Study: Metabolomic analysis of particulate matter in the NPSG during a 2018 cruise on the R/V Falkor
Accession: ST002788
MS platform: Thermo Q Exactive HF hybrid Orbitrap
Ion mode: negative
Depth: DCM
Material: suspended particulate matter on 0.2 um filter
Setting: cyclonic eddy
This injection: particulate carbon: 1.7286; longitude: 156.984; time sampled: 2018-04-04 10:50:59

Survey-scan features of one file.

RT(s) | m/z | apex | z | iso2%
143 | 99.019 | 1.0e5 | - | -
145 | 227.429 | 1.8e5 | - | -
145 | 227.202 | 1.4e5 | - | -
146 | 114.935 | 4.9e5 | - | -
146 | 60.947 | 3.2e5 | - | -
146 | 60.979 | 1.1e5 | - | -
147 | 111.019 | 1.3e5 | - | -
147 | 227.092 | 1.3e5 | - | -
147 | 122.060 | 1.1e5 | - | -
147 | 215.165 | 9.7e4 | - | -
149 | 249.098 | 1.1e5 | - | -
150 | 121.028 | 3.7e5 | - | -
150 | 285.135 | 1.2e5 | - | -
150 | 203.056 | 1.0e5 | - | -
151 | 117.055 | 1.3e5 | - | -
151 | 185.118 | 1.3e5 | - | -
151 | 117.018 | 9.8e4 | - | -
152 | 114.935 | 6.0e5 | - | -
152 | 125.899 | 9.8e4 | - | -
153 | 65.013 | 7.3e5 | - | -
153 | 130.040 | 6.7e5 | - | -
153 | 131.035 | 6.6e5 | - | -
153 | 118.040 | 6.2e5 | - | -
153 | 105.045 | 5.9e5 | - | -
153 | 82.040 | 5.8e5 | - | -
153 | 121.051 | 5.8e5 | - | -
153 | 92.024 | 5.8e5 | - | -
153 | 171.067 | 5.6e5 | - | -
153 | 134.035 | 5.2e5 | - | -
153 | 133.051 | 4.8e5 | - | -
153 | 157.051 | 4.3e5 | - | -
153 | 122.035 | 4.2e5 | - | -
153 | 81.045 | 4.0e5 | - | -
153 | 189.077 | 3.4e5 | - | -
153 | 90.009 | 3.3e5 | - | -
153 | 111.055 | 3.1e5 | - | -
153 | 147.067 | 3.0e5 | - | -
153 | 96.056 | 2.6e5 | - | -
153 | 121.040 | 2.6e5 | - | -
153 | 68.013 | 4.3e5 | - | -
154 | 260.122 | 1.2e5 | - | -
154 | 261.134 | 9.7e4 | - | -
155 | 257.939 | 2.7e5 | - | -
156 | 228.932 | 4.0e5 | - | -
156 | 294.904 | 1.9e5 | - | -
157 | 334.897 | 1.5e5 | - | -
158 | 227.092 | 1.6e5 | - | -
158 | 283.119 | 1.2e5 | - | -
158 | 122.060 | 1.1e5 | - | -
158 | 117.018 | 1.1e5 | - | -
159 | 82.029 | 6.7e5 | - | -
159 | 186.078 | 3.5e5 | - | -
159 | 162.067 | 2.9e5 | - | -
159 | 138.066 | 2.7e5 | - | -
159 | 99.019 | 2.5e5 | - | -
159 | 114.019 | 2.4e5 | - | -
159 | 95.024 | 2.3e5 | - | -
159 | 93.008 | 1.4e5 | - | -
159 | 213.113 | 1.3e5 | - | -
159 | 121.065 | 1.3e5 | - | -
159 | 400.868 | 1.1e5 | - | -
160 | 60.974 | 2.0e5 | - | -
160 | 119.034 | 1.5e5 | - | -
161 | 331.141 | 1.5e5 | - | -
161 | 293.124 | 1.2e5 | - | -
161 | 365.182 | 1.0e5 | - | -
161 | 562.875 | 9.8e4 | - | -
163 | 61.010 | 1.7e5 | - | -
164 | 93.033 | 4.4e5 | - | -
164 | 61.027 | 2.7e5 | - | -
164 | 61.004 | 2.2e5 | - | -
164 | 60.979 | 1.3e5 | - | -
164 | 205.159 | 1.1e5 | - | -
164 | 393.213 | 9.6e4 | - | -
165 | 299.150 | 1.6e5 | - | -
165 | 299.114 | 1.3e5 | - | -
165 | 124.990 | 6.5e5 | - | -
165 | 80.964 | 5.5e5 | - | -
165 | 239.140 | 1.5e5 | - | -
165 | 290.133 | 1.5e5 | - | -
165 | 249.098 | 1.4e5 | - | -
166 | 61.002 | 6.9e5 | - | -
166 | 78.918 | 1.6e5 | - | -
167 | 96.959 | 4.0e5 | - | -
167 | 72.008 | 1.3e5 | - | -
168 | 82.029 | 4.6e5 | - | -
168 | 125.035 | 2.4e5 | - | -
168 | 363.167 | 1.7e5 | - | -
168 | 74.024 | 1.3e5 | - | -
168 | 117.055 | 1.2e5 | - | -
169 | 96.008 | 1.7e5 | - | -
169 | 389.183 | 1.3e5 | - | -
169 | 96.056 | 1.1e5 | - | -
169 | 153.091 | 1.0e5 | - | -
170 | 186.113 | 1.2e5 | - | -
170 | 225.113 | 9.3e4 | - | -
171 | 92.024 | 6.0e5 | - | -
171 | 68.013 | 5.3e5 | - | -
171 | 131.035 | 5.3e5 | - | -
171 | 65.013 | 5.1e5 | - | -
171 | 148.051 | 5.1e5 | - | -
171 | 134.035 | 4.8e5 | - | -
171 | 65.997 | 4.3e5 | - | -
171 | 150.066 | 4.0e5 | - | -
171 | 186.078 | 3.4e5 | - | -
171 | 122.035 | 3.4e5 | - | -
171 | 111.055 | 3.3e5 | - | -
171 | 99.019 | 2.9e5 | - | -
171 | 227.424 | 2.2e5 | - | -
171 | 198.078 | 2.1e5 | - | -
171 | 146.071 | 1.9e5 | - | -
171 | 111.019 | 1.9e5 | - | -
171 | 144.056 | 1.7e5 | - | -
172 | 127.075 | 1.3e5 | - | -
173 | 165.019 | 1.3e5 | - | -
173 | 365.182 | 1.1e5 | - | -
174 | 60.957 | 2.1e5 | - | -
175 | 319.140 | 1.3e5 | - | -
177 | 277.166 | 2.0e5 | - | -
177 | 199.134 | 1.5e5 | - | -
177 | 215.165 | 1.4e5 | - | -
177 | 349.187 | 1.1e5 | - | -
177 | 150.055 | 1.0e5 | - | -
177 | 60.870 | 5.6e5 | - | -
177 | 116.933 | 4.9e5 | - | -
177 | 200.173 | 1.8e5 | - | -
177 | 105.935 | 9.3e4 | - | -
177 | 293.125 | 9.2e4 | - | -
178 | 219.175 | 3.0e5 | - | -
178 | 123.901 | 2.8e5 | - | -
178 | 562.875 | 1.6e5 | - | -
178 | 158.007 | 1.3e5 | - | -
179 | 227.424 | 2.0e5 | - | -
179 | 403.197 | 1.1e5 | - | -
179 | 125.060 | 1.1e5 | - | -
180 | 166.957 | 5.0e5 | - | -
180 | 560.876 | 4.1e5 | - | -
180 | 188.939 | 3.9e5 | - | -
180 | 345.156 | 1.8e5 | - | -
180 | 227.202 | 1.8e5 | - | -
180 | 336.328 | 1.7e5 | - | -
180 | 311.169 | 1.6e5 | - | -
180 | 346.872 | 1.4e5 | - | -
180 | 185.118 | 1.1e5 | - | -
181 | 293.176 | 2.2e5 | - | -
181 | 199.097 | 1.6e5 | - | -
181 | 325.185 | 1.2e5 | - | -
182 | 60.967 | 5.6e5 | - | -
182 | 122.035 | 1.7e5 | - | -
182 | 301.166 | 1.6e5 | - | -
182 | 142.962 | 1.4e5 | - | -
182 | 387.167 | 1.0e5 | - | -
182 | 205.108 | 9.8e4 | - | -
183 | 60.870 | 5.4e5 | - | -
183 | 117.018 | 1.0e5 | - | -
184 | 93.045 | 2.3e5 | - | -
184 | 301.130 | 1.7e5 | - | -
184 | 261.135 | 1.3e5 | - | -
185 | 137.035 | 4.0e5 | - | -
186 | 126.904 | 2.9e5 | - | -
186 | 61.009 | 1.2e5 | - | -
187 | 196.910 | 5.5e5 | - | -
188 | 471.943 | 2.2e5 | - | -
188 | 225.113 | 1.1e5 | - | -
188 | 131.035 | 5.1e5 | - | -
188 | 92.024 | 4.4e5 | - | -
188 | 150.066 | 3.5e5 | - | -
188 | 124.051 | 3.2e5 | - | -
188 | 147.067 | 2.8e5 | - | -
188 | 198.923 | 2.6e5 | - | -
188 | 96.056 | 1.7e5 | - | -
188 | 93.008 | 1.7e5 | - | -
188 | 389.182 | 1.3e5 | - | -
188 | 359.172 | 1.3e5 | - | -
188 | 183.066 | 1.3e5 | - | -
188 | 189.113 | 1.1e5 | - | -
189 | 120.056 | 4.3e5 | - | -
189 | 227.421 | 2.2e5 | - | -
189 | 449.240 | 1.3e5 | - | -
189 | 172.062 | 1.2e5 | - | -
190 | 153.091 | 9.8e4 | - | -
191 | 60.974 | 1.9e5 | - | -
191 | 185.118 | 9.4e4 | - | -
193 | 287.150 | 1.3e5 | - | -
194 | 257.939 | 1.4e5 | - | -
194 | 249.098 | 1.2e5 | - | -
195 | 169.069 | 1.8e5 | - | -
195 | 99.019 | 1.8e5 | - | -
195 | 255.088 | 1.2e5 | - | -
196 | 261.097 | 2.2e5 | - | -
196 | 373.187 | 1.7e5 | - | -
196 | 239.140 | 1.6e5 | - | -
196 | 111.044 | 1.6e5 | - | -
196 | 134.960 | 1.6e5 | - | -
196 | 215.129 | 1.0e5 | - | -
196 | 122.060 | 9.9e4 | - | -
197 | 60.957 | 2.1e5 | - | -
197 | 260.122 | 1.7e5 | - | -
197 | 247.082 | 1.0e5 | - | -
198 | 283.119 | 1.4e5 | - | -
